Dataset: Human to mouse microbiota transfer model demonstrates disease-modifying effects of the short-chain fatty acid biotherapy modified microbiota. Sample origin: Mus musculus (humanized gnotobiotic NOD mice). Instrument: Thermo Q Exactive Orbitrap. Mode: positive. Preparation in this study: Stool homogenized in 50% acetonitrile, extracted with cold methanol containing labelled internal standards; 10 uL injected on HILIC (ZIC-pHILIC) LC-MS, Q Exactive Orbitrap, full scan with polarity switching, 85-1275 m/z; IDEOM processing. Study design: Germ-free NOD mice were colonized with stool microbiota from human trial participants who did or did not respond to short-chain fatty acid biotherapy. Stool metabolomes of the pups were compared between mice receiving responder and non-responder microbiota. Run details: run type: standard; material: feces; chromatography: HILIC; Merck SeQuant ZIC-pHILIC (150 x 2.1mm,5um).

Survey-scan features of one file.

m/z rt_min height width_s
127.112 3.79 1.4e5 7
227.128 3.79 1.4e5 24
265.180 3.79 1.2e5 23
171.138 3.80 2.7e5 23
326.234 3.80 1.7e5 14
182.090 3.80 1.4e5 4
301.217 3.80 1.4e5 11
215.165 3.82 3.2e5 24
209.154 3.82 3.2e5 59
197.154 3.82 3.2e5 30
101.060 3.82 2.6e5 22
367.139 3.82 2.4e5 26
237.113 3.82 2.2e5 29
302.197 3.82 2.2e5 31
253.086 3.82 1.8e5 38
160.097 3.82 1.5e5 12
314.139 3.83 4.0e5 19
125.096 3.83 4.0e5 25
213.149 3.83 3.1e5 27
157.123 3.83 2.7e5 47
199.133 3.83 2.2e5 36
197.081 3.83 1.6e5 16
127.087 3.83 1.2e5 11
317.139 3.85 3.9e5 28
272.222 3.85 3.6e5 20
227.092 3.85 3.6e5 21
266.161 3.85 3.2e5 11
113.071 3.85 2.8e5 15
223.120 3.85 2.7e5 7
376.176 3.85 2.6e5 18
139.112 3.85 2.4e5 22
228.233 3.85 2.4e5 33
230.175 3.85 2.4e5 32
184.170 3.85 2.2e5 38
217.144 3.85 2.2e5 18
303.232 3.85 1.6e5 31
201.197 3.85 1.4e5 13
161.133 3.85 1.4e5 7
300.290 3.85 1.2e5 8
257.102 3.86 2.8e5 17
